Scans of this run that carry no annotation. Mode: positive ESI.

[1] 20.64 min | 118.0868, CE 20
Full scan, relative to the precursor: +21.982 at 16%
118.087 (100)

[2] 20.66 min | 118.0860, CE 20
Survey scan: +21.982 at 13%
118.087 (100)

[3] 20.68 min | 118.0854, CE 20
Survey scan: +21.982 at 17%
118.088 (100)

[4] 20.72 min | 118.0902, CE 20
118.088 (100)

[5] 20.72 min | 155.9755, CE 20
98.976 (100)

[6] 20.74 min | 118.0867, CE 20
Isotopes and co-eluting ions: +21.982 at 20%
118.087 (100)

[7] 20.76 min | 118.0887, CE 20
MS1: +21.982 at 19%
118.087 (100)

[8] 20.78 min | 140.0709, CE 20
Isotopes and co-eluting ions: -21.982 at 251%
83.022 (100)

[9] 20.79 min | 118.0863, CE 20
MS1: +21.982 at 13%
118.087 (100)

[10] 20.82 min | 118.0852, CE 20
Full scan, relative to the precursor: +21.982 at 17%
118.087 (100)

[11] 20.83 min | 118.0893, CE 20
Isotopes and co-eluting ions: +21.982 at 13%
118.087 (100)

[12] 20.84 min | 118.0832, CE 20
118.086 (100)

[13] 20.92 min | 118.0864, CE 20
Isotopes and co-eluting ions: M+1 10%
118.087 (100)

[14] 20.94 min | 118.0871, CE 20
72.081 (46), 118.087 (100)

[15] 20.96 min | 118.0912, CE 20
118.087 (100)

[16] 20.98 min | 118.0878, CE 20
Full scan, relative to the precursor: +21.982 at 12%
118.087 (100)

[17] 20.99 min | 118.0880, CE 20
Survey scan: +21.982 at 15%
72.081 (63), 118.087 (100)

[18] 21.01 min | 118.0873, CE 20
118.087 (100)

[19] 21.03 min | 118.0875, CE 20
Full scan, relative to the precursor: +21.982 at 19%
72.081 (38), 118.087 (100)

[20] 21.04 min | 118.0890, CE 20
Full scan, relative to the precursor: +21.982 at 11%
118.087 (100)

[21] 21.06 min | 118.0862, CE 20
118.087 (100)

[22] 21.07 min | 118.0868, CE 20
118.087 (100)

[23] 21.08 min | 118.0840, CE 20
118.087 (100)

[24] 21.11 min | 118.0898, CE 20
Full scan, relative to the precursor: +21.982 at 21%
118.088 (100)

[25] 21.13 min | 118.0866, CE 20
118.088 (100)

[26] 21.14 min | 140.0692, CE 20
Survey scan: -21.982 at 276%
83.023 (100)

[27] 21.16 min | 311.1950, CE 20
311.202 (100)

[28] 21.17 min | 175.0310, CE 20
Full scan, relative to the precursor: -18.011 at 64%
118.085 (100)

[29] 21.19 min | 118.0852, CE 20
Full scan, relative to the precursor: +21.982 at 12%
118.088 (100)

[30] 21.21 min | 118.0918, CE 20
118.088 (100)

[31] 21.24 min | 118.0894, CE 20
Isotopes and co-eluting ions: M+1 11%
118.087 (100)

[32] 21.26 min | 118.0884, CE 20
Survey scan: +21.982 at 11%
118.087 (100)

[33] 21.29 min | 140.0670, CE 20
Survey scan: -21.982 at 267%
83.023 (100)

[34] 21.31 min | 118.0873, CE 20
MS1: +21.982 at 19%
118.087 (100)

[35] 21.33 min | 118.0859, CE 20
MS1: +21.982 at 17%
118.086 (100)

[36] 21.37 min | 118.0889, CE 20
118.087 (100)

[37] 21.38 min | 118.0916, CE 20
118.087 (100)

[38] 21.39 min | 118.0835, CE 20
118.087 (100)

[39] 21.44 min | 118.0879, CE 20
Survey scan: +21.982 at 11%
118.087 (100)

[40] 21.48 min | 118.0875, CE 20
118.087 (100)

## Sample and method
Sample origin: Homo sapiens
Instrument: Bruker Impact II QqTOF
Preparation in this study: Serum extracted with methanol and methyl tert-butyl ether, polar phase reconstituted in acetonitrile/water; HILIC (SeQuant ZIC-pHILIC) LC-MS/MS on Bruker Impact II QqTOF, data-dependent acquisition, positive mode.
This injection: material: serum; method: HILIC; SeQuant ZIC-pHILIC Column; Bruker Impact II QqTOF; clinical group: compensated NAFLD-related cirrhosis; chromatography: HILIC; SeQuant ZIC-pHILIC Column
Dataset: Cirrhosis-related metabolomics study
